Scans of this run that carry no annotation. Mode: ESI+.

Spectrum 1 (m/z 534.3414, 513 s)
| m/z | rel. int. |
|---|---|
| 84.0825 | 13 |
| 104.0598 | 17 |
| 119.0944 | 16 |
| 136.0505 | 19 |
| 177.0916 | 16 |
| 182.1268 | 14 |
| 184.9005 | 15 |
| 217.1262 | 15 |
| 222.1127 | 30 |
| 223.1133 | 15 |
| 234.1469 | 16 |
| 249.1168 | 21 |
| 251.0439 | 14 |
| 267.1240 | 14 |
| 363.1837 | 16 |
| 422.2144 | 42 |
| 528.4283 | 14 |
| 534.3400 | 100 |

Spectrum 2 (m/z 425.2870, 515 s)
| m/z | rel. int. |
|---|---|
| 84.0806 | 8 |
| 97.0989 | 6 |
| 121.0744 | 7 |
| 125.8452 | 8 |
| 164.9349 | 8 |
| 186.1188 | 6 |
| 189.0168 | 7 |
| 193.1760 | 7 |
| 195.1399 | 7 |
| 203.1346 | 6 |
| 216.0552 | 6 |
| 223.1041 | 7 |
| 301.1221 | 6 |
| 301.1539 | 8 |
| 358.2382 | 7 |
| 366.2002 | 6 |
| 405.0657 | 6 |
| 425.2866 | 100 |

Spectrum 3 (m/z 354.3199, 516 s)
| m/z | rel. int. |
|---|---|
| 95.0898 | 100 |
| 123.1172 | 59 |
| 133.9968 | 69 |
| 138.0144 | 61 |
| 151.0773 | 37 |
| 152.1126 | 82 |
| 152.9596 | 29 |
| 159.0726 | 61 |
| 160.0795 | 55 |
| 176.0665 | 67 |
| 186.0998 | 49 |
| 207.1005 | 70 |
| 219.8646 | 53 |
| 242.0234 | 43 |
| 247.0844 | 43 |
| 265.1132 | 81 |
| 285.1984 | 76 |
| 314.8219 | 63 |

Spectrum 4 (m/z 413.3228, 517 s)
| m/z | rel. int. |
|---|---|
| 96.1239 | 17 |
| 97.0108 | 16 |
| 107.0517 | 11 |
| 120.0790 | 13 |
| 137.0934 | 10 |
| 178.9880 | 10 |
| 195.0122 | 13 |
| 215.1766 | 12 |
| 217.1904 | 14 |
| 283.2679 | 9 |
| 301.1435 | 13 |
| 310.8522 | 13 |
| 321.7161 | 12 |
| 358.7744 | 12 |
| 373.2639 | 14 |
| 411.3780 | 9 |
| 411.4763 | 10 |
| 413.3221 | 100 |

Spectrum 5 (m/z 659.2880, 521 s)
| m/z | rel. int. |
|---|---|
| 150.0264 | 11 |
| 162.9043 | 12 |
| 177.1634 | 11 |
| 189.8890 | 11 |
| 216.9187 | 11 |
| 240.1444 | 12 |
| 249.1393 | 13 |
| 311.2599 | 16 |
| 334.8487 | 14 |
| 425.2981 | 11 |
| 440.2016 | 11 |
| 495.2652 | 28 |
| 495.3489 | 11 |
| 521.4565 | 12 |
| 522.4531 | 11 |
| 559.2928 | 12 |
| 640.3157 | 12 |
| 659.2844 | 100 |

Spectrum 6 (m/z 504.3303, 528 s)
| m/z | rel. int. |
|---|---|
| 122.0983 | 10 |
| 157.0061 | 12 |
| 163.1090 | 10 |
| 190.1211 | 26 |
| 210.1272 | 13 |
| 236.1281 | 24 |
| 252.1297 | 15 |
| 254.1407 | 21 |
| 258.1076 | 11 |
| 276.1240 | 11 |
| 301.1441 | 10 |
| 305.1764 | 15 |
| 332.1875 | 31 |
| 390.1841 | 9 |
| 397.4884 | 10 |
| 444.3118 | 39 |
| 445.3137 | 20 |
| 504.3279 | 100 |

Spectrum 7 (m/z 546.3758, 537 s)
| m/z | rel. int. |
|---|---|
| 109.1009 | 14 |
| 137.0609 | 14 |
| 175.9266 | 14 |
| 205.0886 | 15 |
| 232.2161 | 14 |
| 235.1334 | 14 |
| 250.1877 | 15 |
| 276.1545 | 19 |
| 325.0874 | 18 |
| 347.1819 | 14 |
| 378.2218 | 14 |
| 395.2319 | 13 |
| 416.2487 | 14 |
| 416.3054 | 15 |
| 434.2547 | 26 |
| 435.2514 | 19 |
| 543.4351 | 15 |
| 546.3720 | 100 |

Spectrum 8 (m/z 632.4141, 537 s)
| m/z | rel. int. |
|---|---|
| 261.1598 | 15 |
| 280.1516 | 18 |
| 301.2092 | 20 |
| 310.3303 | 15 |
| 348.1371 | 19 |
| 408.1685 | 16 |
| 460.2715 | 36 |
| 506.3425 | 20 |
| 517.2237 | 18 |
| 520.3037 | 22 |
| 521.2779 | 24 |
| 572.3887 | 17 |
| 573.3903 | 20 |
| 575.3472 | 15 |
| 576.3769 | 20 |
| 629.4118 | 18 |
| 630.4023 | 25 |
| 632.4086 | 100 |

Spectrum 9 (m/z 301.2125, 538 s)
| m/z | rel. int. |
|---|---|
| 131.0884 | 9 |
| 143.8506 | 8 |
| 146.0586 | 21 |
| 147.0694 | 32 |
| 147.0970 | 9 |
| 148.0678 | 9 |
| 150.1357 | 8 |
| 158.0642 | 8 |
| 175.0624 | 100 |
| 176.0691 | 27 |
| 184.8954 | 8 |
| 186.0507 | 7 |
| 188.0726 | 35 |
| 189.0769 | 14 |
| 202.0881 | 8 |
| 214.0879 | 7 |
| 227.9919 | 8 |
| 243.1200 | 8 |

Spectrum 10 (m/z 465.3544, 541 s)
| m/z | rel. int. |
|---|---|
| 84.0824 | 7 |
| 85.1007 | 5 |
| 149.1024 | 4 |
| 169.0269 | 5 |
| 192.1066 | 5 |
| 233.1166 | 5 |
| 331.2199 | 5 |
| 338.1588 | 5 |
| 341.2292 | 5 |
| 353.2300 | 7 |
| 356.2935 | 5 |
| 368.0017 | 5 |
| 368.3651 | 5 |
| 395.1646 | 5 |
| 443.2168 | 5 |
| 463.2462 | 5 |
| 463.3436 | 6 |
| 465.3553 | 100 |

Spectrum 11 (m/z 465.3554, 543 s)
| m/z | rel. int. |
|---|---|
| 122.1026 | 5 |
| 149.0928 | 5 |
| 163.1147 | 4 |
| 173.0935 | 4 |
| 183.1370 | 4 |
| 184.8952 | 4 |
| 190.1249 | 9 |
| 191.1062 | 8 |
| 209.1168 | 4 |
| 235.0178 | 5 |
| 250.1408 | 5 |
| 297.1487 | 5 |
| 306.2152 | 6 |
| 327.2276 | 6 |
| 353.2306 | 11 |
| 356.2265 | 4 |
| 463.3625 | 4 |
| 465.3571 | 100 |

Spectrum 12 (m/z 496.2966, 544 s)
| m/z | rel. int. |
|---|---|
| 140.0694 | 9 |
| 147.0538 | 5 |
| 161.0952 | 5 |
| 209.1199 | 6 |
| 234.1534 | 5 |
| 285.2125 | 5 |
| 291.1689 | 5 |
| 293.2111 | 5 |
| 297.9343 | 5 |
| 309.1869 | 5 |
| 317.1726 | 5 |
| 337.0968 | 5 |
| 344.2073 | 6 |
| 362.1836 | 6 |
| 426.1921 | 5 |
| 430.3266 | 5 |
| 494.4819 | 5 |
| 496.2952 | 100 |

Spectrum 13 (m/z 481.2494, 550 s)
| m/z | rel. int. |
|---|---|
| 131.0838 | 13 |
| 154.0906 | 14 |
| 171.0778 | 10 |
| 176.0632 | 13 |
| 176.9543 | 12 |
| 208.9733 | 13 |
| 209.8853 | 14 |
| 222.1852 | 11 |
| 266.0176 | 12 |
| 275.0836 | 14 |
| 385.1996 | 14 |
| 388.4330 | 14 |
| 398.9048 | 11 |
| 416.1886 | 11 |
| 440.2765 | 13 |
| 440.9650 | 12 |
| 478.3220 | 12 |
| 481.2509 | 100 |

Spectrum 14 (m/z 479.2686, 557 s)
| m/z | rel. int. |
|---|---|
| 107.1133 | 7 |
| 119.0877 | 12 |
| 119.9940 | 10 |
| 158.9621 | 6 |
| 184.8874 | 16 |
| 219.1134 | 9 |
| 219.1782 | 12 |
| 226.1519 | 8 |
| 249.9611 | 8 |
| 272.2030 | 5 |
| 273.2010 | 21 |
| 308.1137 | 11 |
| 309.1474 | 11 |
| 363.1563 | 10 |
| 440.2751 | 9 |
| 476.3065 | 7 |
| 477.3013 | 13 |
| 479.2684 | 100 |

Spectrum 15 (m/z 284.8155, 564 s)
| m/z | rel. int. |
|---|---|
| 118.0705 | 7 |
| 146.0608 | 9 |
| 147.0688 | 21 |
| 149.0104 | 7 |
| 154.0633 | 7 |
| 159.0642 | 10 |
| 160.0723 | 8 |
| 162.0556 | 7 |
| 174.0573 | 14 |
| 175.0631 | 71 |
| 184.0771 | 7 |
| 186.0551 | 100 |
| 187.0591 | 7 |
| 188.0709 | 27 |
| 189.0745 | 9 |
| 200.0686 | 19 |
| 202.0871 | 15 |
| 256.1662 | 8 |

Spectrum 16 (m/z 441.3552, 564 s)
| m/z | rel. int. |
|---|---|
| 107.0867 | 11 |
| 109.1329 | 11 |
| 149.0900 | 12 |
| 162.0499 | 11 |
| 183.1395 | 8 |
| 184.8896 | 11 |
| 197.1334 | 9 |
| 262.0697 | 9 |
| 283.0806 | 9 |
| 300.2577 | 8 |
| 311.2029 | 10 |
| 326.1994 | 9 |
| 328.1873 | 10 |
| 336.7785 | 9 |
| 341.1999 | 9 |
| 377.2150 | 9 |
| 401.2817 | 8 |
| 441.3546 | 100 |

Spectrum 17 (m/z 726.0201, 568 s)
| m/z | rel. int. |
|---|---|
| 117.0904 | 11 |
| 164.0069 | 4 |
| 175.1313 | 4 |
| 184.0013 | 4 |
| 186.1258 | 7 |
| 199.2097 | 4 |
| 215.1437 | 3 |
| 222.1135 | 3 |
| 273.1797 | 4 |
| 291.2156 | 7 |
| 349.1849 | 5 |
| 367.9064 | 4 |
| 531.0037 | 5 |
| 581.1645 | 4 |
| 685.4321 | 100 |
| 686.4392 | 33 |
| 687.4431 | 10 |
| 723.4254 | 6 |

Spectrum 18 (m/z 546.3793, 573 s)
| m/z | rel. int. |
|---|---|
| 84.0918 | 16 |
| 121.0621 | 14 |
| 165.0562 | 18 |
| 175.0425 | 13 |
| 183.0670 | 12 |
| 189.0544 | 12 |
| 201.0806 | 12 |
| 211.0621 | 11 |
| 326.1788 | 10 |
| 409.3790 | 10 |
| 432.2549 | 11 |
| 434.2503 | 31 |
| 437.2163 | 14 |
| 486.4344 | 10 |
| 489.3222 | 11 |
| 490.3092 | 10 |
| 543.4339 | 11 |
| 546.3767 | 100 |

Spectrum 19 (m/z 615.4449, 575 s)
| m/z | rel. int. |
|---|---|
| 89.0630 | 8 |
| 121.0660 | 9 |
| 184.8900 | 9 |
| 185.1199 | 10 |
| 255.0921 | 10 |
| 289.2014 | 10 |
| 292.1908 | 12 |
| 307.1838 | 11 |
| 324.2679 | 15 |
| 341.2448 | 9 |
| 385.2699 | 9 |
| 489.3322 | 9 |
| 512.4346 | 9 |
| 527.3605 | 9 |
| 568.6685 | 9 |
| 611.8821 | 9 |
| 613.3220 | 15 |
| 615.4426 | 100 |

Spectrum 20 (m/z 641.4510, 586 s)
| m/z | rel. int. |
|---|---|
| 184.8891 | 11 |
| 205.1662 | 11 |
| 278.1382 | 12 |
| 281.1626 | 12 |
| 302.2183 | 9 |
| 317.1889 | 25 |
| 335.1949 | 21 |
| 335.2516 | 10 |
| 389.2474 | 12 |
| 413.2585 | 12 |
| 417.2976 | 16 |
| 469.3041 | 13 |
| 477.3164 | 100 |
| 478.3238 | 33 |
| 479.3201 | 9 |
| 529.3237 | 15 |
| 584.3935 | 20 |
| 641.4508 | 35 |

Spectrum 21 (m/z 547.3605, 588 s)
| m/z | rel. int. |
|---|---|
| 113.1355 | 11 |
| 156.9511 | 10 |
| 157.0059 | 10 |
| 157.0828 | 100 |
| 157.1264 | 9 |
| 175.1498 | 10 |
| 189.0201 | 11 |
| 208.8925 | 11 |
| 234.2472 | 10 |
| 291.1712 | 9 |
| 298.3490 | 12 |
| 301.1417 | 37 |
| 302.1424 | 12 |
| 366.3259 | 11 |
| 413.2661 | 86 |
| 414.2713 | 26 |
| 431.2788 | 11 |
| 469.3852 | 10 |

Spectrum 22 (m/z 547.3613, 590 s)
| m/z | rel. int. |
|---|---|
| 137.9351 | 6 |
| 157.0838 | 100 |
| 158.0874 | 8 |
| 171.0061 | 6 |
| 207.0978 | 7 |
| 221.0838 | 7 |
| 287.1187 | 8 |
| 291.9966 | 6 |
| 301.1400 | 6 |
| 301.1955 | 7 |
| 302.1406 | 9 |
| 313.8916 | 7 |
| 359.3284 | 6 |
| 405.2900 | 8 |
| 413.2684 | 31 |
| 414.2696 | 26 |
| 527.7293 | 7 |
| 545.2952 | 6 |

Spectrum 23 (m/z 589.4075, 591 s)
| m/z | rel. int. |
|---|---|
| 119.9594 | 8 |
| 184.1283 | 7 |
| 197.1169 | 16 |
| 199.1309 | 100 |
| 200.1339 | 16 |
| 201.0098 | 6 |
| 256.1439 | 7 |
| 283.1780 | 7 |
| 289.0658 | 7 |
| 302.1383 | 7 |
| 346.1460 | 7 |
| 406.2113 | 6 |
| 414.2607 | 14 |
| 487.3241 | 6 |
| 497.2718 | 13 |
| 547.1121 | 8 |
| 587.5037 | 7 |
| 587.5411 | 10 |

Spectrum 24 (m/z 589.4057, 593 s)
| m/z | rel. int. |
|---|---|
| 84.0824 | 11 |
| 135.0160 | 9 |
| 135.8257 | 9 |
| 190.1249 | 11 |
| 199.1299 | 100 |
| 201.0773 | 11 |
| 204.1787 | 10 |
| 226.1223 | 11 |
| 287.1490 | 9 |
| 302.7985 | 11 |
| 310.3011 | 10 |
| 311.2697 | 9 |
| 406.2231 | 10 |
| 413.2682 | 30 |
| 414.2735 | 13 |
| 455.2165 | 10 |
| 532.3931 | 11 |
| 587.5479 | 15 |

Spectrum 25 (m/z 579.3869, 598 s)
| m/z | rel. int. |
|---|---|
| 121.0986 | 10 |
| 176.0628 | 8 |
| 179.0786 | 10 |
| 211.0964 | 8 |
| 239.0915 | 9 |
| 246.1076 | 9 |
| 249.9396 | 8 |
| 269.8276 | 10 |
| 275.8232 | 9 |
| 343.2539 | 9 |
| 353.1191 | 10 |
| 465.2536 | 8 |
| 467.2660 | 19 |
| 517.5045 | 9 |
| 561.7910 | 8 |
| 574.5277 | 9 |
| 577.3729 | 32 |
| 579.3872 | 100 |

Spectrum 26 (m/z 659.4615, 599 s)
| m/z | rel. int. |
|---|---|
| 157.1213 | 18 |
| 190.9282 | 12 |
| 254.8981 | 11 |
| 374.2328 | 13 |
| 381.2763 | 17 |
| 448.2746 | 13 |
| 454.8264 | 15 |
| 463.3680 | 15 |
| 466.3453 | 14 |
| 475.4604 | 11 |
| 495.2574 | 13 |
| 548.3321 | 21 |
| 551.3256 | 15 |
| 599.4394 | 39 |
| 599.4916 | 17 |
| 657.1791 | 12 |
| 657.3562 | 12 |
| 659.4600 | 100 |

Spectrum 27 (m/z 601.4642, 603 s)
| m/z | rel. int. |
|---|---|
| 133.0824 | 19 |
| 172.0380 | 10 |
| 183.0343 | 9 |
| 184.8812 | 11 |
| 230.0337 | 9 |
| 237.1920 | 9 |
| 244.1213 | 19 |
| 244.1835 | 10 |
| 246.1413 | 10 |
| 248.2385 | 9 |
| 251.1283 | 12 |
| 275.9447 | 11 |
| 314.2151 | 9 |
| 375.2143 | 9 |
| 431.3772 | 10 |
| 469.2207 | 11 |
| 598.4373 | 14 |
| 601.4656 | 100 |

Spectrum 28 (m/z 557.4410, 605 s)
| m/z | rel. int. |
|---|---|
| 87.0448 | 5 |
| 109.0646 | 4 |
| 120.0053 | 4 |
| 162.9093 | 5 |
| 182.1190 | 4 |
| 200.1485 | 4 |
| 284.8177 | 5 |
| 286.8397 | 5 |
| 302.8232 | 4 |
| 302.9893 | 4 |
| 371.2360 | 6 |
| 398.2579 | 4 |
| 407.3544 | 4 |
| 441.3032 | 4 |
| 475.4308 | 5 |
| 518.9714 | 4 |
| 526.9405 | 4 |
| 557.4415 | 100 |

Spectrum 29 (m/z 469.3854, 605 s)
| m/z | rel. int. |
|---|---|
| 104.1025 | 8 |
| 183.0861 | 8 |
| 201.1651 | 8 |
| 203.0784 | 8 |
| 217.1998 | 9 |
| 275.1769 | 8 |
| 275.2527 | 10 |
| 284.8098 | 9 |
| 296.9195 | 10 |
| 309.9739 | 9 |
| 314.2127 | 8 |
| 328.9814 | 8 |
| 341.8987 | 10 |
| 349.7432 | 11 |
| 377.2815 | 9 |
| 425.2938 | 8 |
| 467.3122 | 10 |
| 469.3889 | 100 |

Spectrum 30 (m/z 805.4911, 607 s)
| m/z | rel. int. |
|---|---|
| 149.0589 | 16 |
| 157.1033 | 13 |
| 219.1707 | 13 |
| 267.1266 | 13 |
| 415.1768 | 100 |
| 416.1782 | 29 |
| 471.2395 | 66 |
| 472.2435 | 27 |
| 473.2557 | 12 |
| 527.3015 | 70 |
| 528.3062 | 29 |
| 563.2281 | 26 |
| 581.2433 | 27 |
| 582.2333 | 19 |
| 637.3031 | 13 |
| 675.3506 | 16 |
| 676.3551 | 14 |
| 731.4067 | 14 |

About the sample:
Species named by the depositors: Homo sapiens
MS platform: maXis
Preparation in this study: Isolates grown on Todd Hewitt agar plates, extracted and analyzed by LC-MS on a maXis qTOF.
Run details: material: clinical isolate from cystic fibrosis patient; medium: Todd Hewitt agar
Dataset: CF Strains Todd Hewitt Agar
